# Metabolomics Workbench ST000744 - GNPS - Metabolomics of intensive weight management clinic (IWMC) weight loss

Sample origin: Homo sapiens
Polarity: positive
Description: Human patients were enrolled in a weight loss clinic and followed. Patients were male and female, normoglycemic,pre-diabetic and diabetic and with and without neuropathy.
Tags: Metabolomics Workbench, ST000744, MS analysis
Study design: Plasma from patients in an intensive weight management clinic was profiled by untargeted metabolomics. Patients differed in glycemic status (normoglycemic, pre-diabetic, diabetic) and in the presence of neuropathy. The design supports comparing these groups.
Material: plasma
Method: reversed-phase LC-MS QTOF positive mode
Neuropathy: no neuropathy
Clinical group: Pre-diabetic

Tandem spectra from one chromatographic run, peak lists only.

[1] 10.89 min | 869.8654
|m/z (Th)|Abund|
|:---|:---|
|579.535|120|
|580.540|536|
|581.544|999|
|582.547|808|

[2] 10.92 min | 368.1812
|m/z (Th)|Abund|
|:---|:---|
|88.112|999|
|89.116|456|
|90.119|72|
|102.090|38|
|102.130|33|
|147.116|42|
|149.131|25|
|161.133|30|
|175.148|32|
|199.961|21|
|243.210|45|
|247.238|21|
|259.237|47|
|261.258|39|
|285.150|25|
|287.275|44|
|323.313|88|
|326.350|25|
|333.281|31|
|351.233|22|
|351.250|26|

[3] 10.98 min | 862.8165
|m/z (Th)|Abund|
|:---|:---|
|547.474|13|
|561.526|42|
|563.539|312|
|565.556|353|
|575.504|107|
|577.518|75|
|589.557|561|
|591.572|102|
|603.540|48|
|617.589|22|
|645.616|13|
|780.554|16|
|845.797|109|
|862.815|999|

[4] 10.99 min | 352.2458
|m/z (Th)|Abund|
|:---|:---|
|74.098|999|
|335.284|24|
|352.249|460|

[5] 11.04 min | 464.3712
|m/z (Th)|Abund|
|:---|:---|
|74.098|999|
|88.113|153|
|149.027|110|
|343.016|142|
|429.066|37|
|429.373|131|

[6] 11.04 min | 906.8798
|m/z (Th)|Abund|
|:---|:---|
|521.458|22|
|549.487|41|
|577.519|267|
|579.527|29|
|604.539|23|
|605.552|999|
|606.549|34|
|607.567|716|
|633.582|324|
|635.595|97|
|661.611|49|

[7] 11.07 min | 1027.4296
|m/z (Th)|Abund|
|:---|:---|
|616.935|18|
|633.936|90|
|634.933|827|
|635.950|123|
|760.024|114|
|902.318|18|
|1027.433|999|

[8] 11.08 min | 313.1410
|m/z (Th)|Abund|
|:---|:---|
|65.042|31|
|88.116|24|
|91.054|784|
|102.121|26|
|105.026|63|
|121.034|51|
|142.086|24|
|149.024|999|
|149.133|25|
|205.085|204|
|226.988|23|
|231.218|31|
|239.072|32|
|269.044|25|
|281.250|34|
|296.199|57|
|313.139|292|

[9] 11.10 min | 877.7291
|m/z (Th)|Abund|
|:---|:---|
|265.253|9|
|575.506|7|
|576.506|14|
|577.519|146|
|578.521|272|
|579.529|9|
|580.543|14|
|597.487|17|
|599.497|8|
|603.535|69|
|604.537|209|
|621.489|15|
|860.782|16|
|874.996|7|
|877.737|999|

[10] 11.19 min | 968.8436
|m/z (Th)|Abund|
|:---|:---|
|599.506|30|
|601.520|77|
|603.532|62|
|669.620|510|
|671.608|999|
|951.875|278|

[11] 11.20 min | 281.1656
|m/z (Th)|Abund|
|:---|:---|
|121.027|35|
|122.031|39|
|123.035|25|
|149.023|557|
|150.026|800|
|151.028|999|
|205.087|30|
|206.090|77|
|207.091|151|
|281.168|209|

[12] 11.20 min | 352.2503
|m/z (Th)|Abund|
|:---|:---|
|74.098|999|
|279.098|29|
|352.251|517|

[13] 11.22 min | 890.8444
|m/z (Th)|Abund|
|:---|:---|
|369.355|7|
|547.447|6|
|561.519|11|
|575.504|68|
|577.515|17|
|577.542|13|
|589.560|28|
|590.517|20|
|591.498|10|
|591.555|254|
|592.566|7|
|593.544|25|
|593.589|266|
|603.537|125|
|605.548|12|
|610.607|11|
|617.516|14|
|617.585|270|
|619.592|51|
|619.616|37|
|645.619|79|
|645.657|14|
|647.642|12|
|673.641|26|
|749.510|17|
|808.574|21|
|813.863|8|
|832.549|8|
|855.874|27|
|873.798|24|
|873.841|42|
|873.868|7|
|873.894|10|
|873.911|9|
|873.949|6|
|890.831|999|

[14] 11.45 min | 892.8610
|m/z (Th)|Abund|
|:---|:---|
|262.247|6|
|264.268|8|
|309.052|6|
|563.538|8|
|575.383|15|
|577.521|49|
|591.562|19|
|591.589|10|
|592.590|5|
|593.586|124|
|601.510|7|
|605.553|12|
|612.613|20|
|619.541|21|
|619.606|126|
|621.595|9|
|621.622|30|
|621.644|8|
|647.641|33|
|775.503|7|
|807.589|6|
|810.629|8|
|810.666|6|
|815.670|6|
|827.658|64|
|832.941|9|
|834.595|12|
|834.617|12|
|845.684|11|
|857.693|26|
|857.736|43|
|875.726|26|
|875.836|21|
|875.877|19|
|890.021|8|
|892.849|999|

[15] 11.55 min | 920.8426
|m/z (Th)|Abund|
|:---|:---|
|367.324|21|
|369.354|113|
|473.426|15|
|517.449|16|
|535.503|14|
|621.558|18|
|621.602|24|
|623.490|20|
|623.574|679|
|647.584|218|
|647.644|31|
|780.565|18|
|835.614|15|
|838.678|18|
|860.747|17|
|879.748|17|
|885.505|15|
|903.789|18|
|903.808|25|
|920.841|999|

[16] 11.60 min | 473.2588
|m/z (Th)|Abund|
|:---|:---|
|59.062|247|
|88.115|99|
|102.128|28|
|211.001|20|
|301.136|34|
|301.147|80|
|302.141|32|
|308.982|54|
|311.052|25|
|371.171|71|
|378.937|72|
|413.266|999|
|414.275|132|
|415.269|94|

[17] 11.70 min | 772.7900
|m/z (Th)|Abund|
|:---|:---|
|97.101|12|
|125.133|14|
|139.146|11|
|153.165|11|
|184.073|79|
|279.232|19|
|298.272|24|
|413.260|11|
|475.524|274|
|492.551|40|
|571.623|19|
|643.642|28|
|671.580|33|
|712.897|18|
|755.766|560|
|772.795|999|

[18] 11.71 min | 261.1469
|m/z (Th)|Abund|
|:---|:---|
|84.962|80|
|98.976|999|
|99.979|408|
|105.027|44|
|118.972|166|
|128.951|49|
|140.000|256|
|140.969|103|
|141.000|223|
|141.007|215|
|142.039|138|
|158.996|592|
|159.033|246|
|159.113|82|
|159.999|229|
|160.033|73|
|160.050|137|
|164.951|158|
|173.085|57|
|191.959|30|
|200.056|61|
|201.025|123|
|201.066|307|
|203.025|62|
|219.952|64|
|226.176|65|
|242.967|169|
|242.979|158|
|244.133|135|

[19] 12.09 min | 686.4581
|m/z (Th)|Abund|
|:---|:---|
|149.023|266|
|167.034|69|
|205.086|77|
|261.149|44|
|279.159|360|
|391.286|999|
|408.307|41|
|669.496|20|
